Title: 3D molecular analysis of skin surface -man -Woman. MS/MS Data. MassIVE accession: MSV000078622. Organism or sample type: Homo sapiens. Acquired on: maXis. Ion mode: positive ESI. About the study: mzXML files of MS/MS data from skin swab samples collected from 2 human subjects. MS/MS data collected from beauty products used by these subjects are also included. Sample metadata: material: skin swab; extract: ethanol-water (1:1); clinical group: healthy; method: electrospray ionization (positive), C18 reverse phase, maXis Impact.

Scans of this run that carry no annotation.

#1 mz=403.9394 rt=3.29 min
Big peaks: 144.073, 151.038, 189.100, 214.070, 218.974, 277.086, 279.120, 341.029, 363.964, 366.078, 389.116, 395.222, 395.734, 396.220

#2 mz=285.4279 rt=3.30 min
Big peaks: 117.008, 123.114, 144.099, 149.127, 152.145, 155.140, 155.839, 191.009, 203.065, 225.028, 227.975, 238.898, 243.227, 283.146

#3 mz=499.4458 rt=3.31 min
Big peaks: 128.937, 158.972, 161.064, 173.128, 185.131, 207.112, 275.122, 300.960, 310.970, 321.229, 383.247, 388.167, 406.960, 437.993

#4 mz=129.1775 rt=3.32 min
Big peaks: 78.054, 114.103

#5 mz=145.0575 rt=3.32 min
Big peaks: 100.988, 104.959, 105.006, 120.107, 125.098, 128.017, 128.953, 129.114, 129.951, 130.008, 131.962, 133.960, 138.117

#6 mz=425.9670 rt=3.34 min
Big peaks: 170.857, 175.089, 188.102, 217.097, 225.990, 232.128, 341.235, 364.941, 383.005, 384.178, 404.271, 415.769, 417.235, 417.741

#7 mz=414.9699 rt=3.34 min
Big peaks: 210.109, 232.128, 244.151, 265.158, 274.179, 274.901, 331.955, 332.119, 354.918, 355.113, 357.002, 393.252, 406.248, 412.191

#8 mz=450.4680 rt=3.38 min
Big peaks: 132.035, 166.085, 181.050, 267.158, 276.146, 312.773, 330.113, 366.158, 377.770, 399.233, 439.249, 440.257, 447.734, 447.768

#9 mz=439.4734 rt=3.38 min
Big peaks: 175.092, 210.118, 232.128, 243.148, 254.140, 264.158, 320.174, 371.251, 395.723, 412.110, 417.069, 428.249, 428.764, 437.278

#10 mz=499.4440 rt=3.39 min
Big peaks: 105.031, 130.044, 151.041, 152.040, 154.063, 185.079, 313.088, 335.376, 406.887, 410.963, 416.825, 439.009, 442.092, 453.032

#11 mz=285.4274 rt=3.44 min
Big peaks: 77.001, 99.061, 107.082, 116.965, 134.966, 135.135, 158.000, 225.117, 226.954, 243.228, 251.162, 262.237, 283.150, 283.261

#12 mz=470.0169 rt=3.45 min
Big peaks: 225.106, 227.903, 265.164, 276.156, 289.037, 290.721, 307.998, 317.992, 374.086, 375.746, 410.995, 449.249, 461.277, 461.780

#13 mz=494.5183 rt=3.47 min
Big peaks: 269.158, 345.161, 413.153, 450.093, 462.735, 466.123, 483.275, 483.777, 484.301, 485.270, 491.286, 491.787, 492.295, 492.796

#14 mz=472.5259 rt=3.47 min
Big peaks: 133.083, 177.110, 178.111, 199.123, 243.141, 256.160, 287.173, 370.803, 390.932, 441.146, 449.211, 450.275, 470.248, 470.373

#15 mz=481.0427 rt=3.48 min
Big peaks: 102.072, 133.086, 138.070, 177.113, 199.123, 210.114, 254.144, 255.148, 269.005, 297.072, 298.174, 305.148, 342.184, 472.280

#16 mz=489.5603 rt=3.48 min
Big peaks: 122.059, 167.079, 210.129, 299.020, 302.917, 326.968, 334.949, 369.138, 388.081, 409.126, 425.141, 468.661, 483.281, 483.772

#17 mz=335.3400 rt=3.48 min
Big peaks: 106.085, 164.915, 190.965, 195.123, 220.990, 240.111, 242.076, 244.988, 246.030, 247.058, 277.126, 303.999, 315.135, 333.197

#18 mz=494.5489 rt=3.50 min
Big peaks: 102.068, 133.084, 177.112, 190.116, 210.095, 221.135, 244.164, 265.165, 298.095, 305.980, 309.188, 309.701, 457.217, 483.780

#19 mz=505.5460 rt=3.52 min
Big peaks: 79.017, 133.084, 166.092, 177.109, 210.118, 221.132, 241.135, 254.135, 274.186, 298.164, 368.966, 472.784, 477.138, 502.823

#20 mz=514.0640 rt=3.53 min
Big peaks: 133.087, 154.090, 245.156, 266.053, 306.969, 326.917, 335.197, 349.098, 386.424, 394.026, 452.266, 454.978, 502.814, 505.290

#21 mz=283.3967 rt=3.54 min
Big peaks: 126.972, 137.129, 168.026, 185.150, 202.198, 212.008, 221.023, 221.988, 228.904, 246.226, 246.976, 265.018, 265.147, 265.249

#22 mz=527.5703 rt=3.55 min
Big peaks: 177.111, 179.138, 188.094, 276.153, 299.161, 311.174, 351.194, 418.724, 438.205, 478.181, 505.282, 506.284, 524.824, 525.320

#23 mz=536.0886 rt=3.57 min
Big peaks: 124.074, 145.063, 177.114, 195.120, 292.920, 309.194, 339.961, 343.017, 443.281, 448.984, 450.055, 493.877, 498.202, 518.507

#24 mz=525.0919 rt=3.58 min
Big peaks: 107.082, 133.096, 180.127, 259.149, 268.972, 286.064, 293.131, 335.099, 355.106, 364.663, 395.461, 480.796, 489.346, 516.327

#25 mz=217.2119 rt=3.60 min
Big peaks: 79.065, 145.958, 147.083, 161.069, 174.988, 179.828, 197.118, 201.040

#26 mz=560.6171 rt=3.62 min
Big peaks: 102.064, 199.126, 219.125, 221.137, 265.164, 309.176, 328.199, 353.720, 427.462, 494.815, 524.040, 557.821, 558.329, 558.853

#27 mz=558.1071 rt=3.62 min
Big peaks: 133.088, 221.136, 234.142, 243.148, 243.170, 265.166, 336.985, 353.222, 404.943, 437.272, 446.903, 465.243, 516.824, 555.359

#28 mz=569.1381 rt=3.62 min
Big peaks: 133.086, 188.105, 256.169, 277.166, 298.160, 340.713, 352.030, 452.253, 476.043, 526.493, 528.307, 548.173, 549.331, 549.817

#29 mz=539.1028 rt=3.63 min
Big peaks: 168.977, 173.091, 176.101, 265.161, 324.932, 374.956, 431.136, 448.019, 495.080, 500.995, 519.318, 521.215, 525.038, 536.323

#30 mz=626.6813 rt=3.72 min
Big peaks: 115.034, 133.084, 177.111, 207.063, 239.091, 287.183, 353.244, 551.324, 551.834, 568.045, 604.870, 615.861, 623.869, 623.932
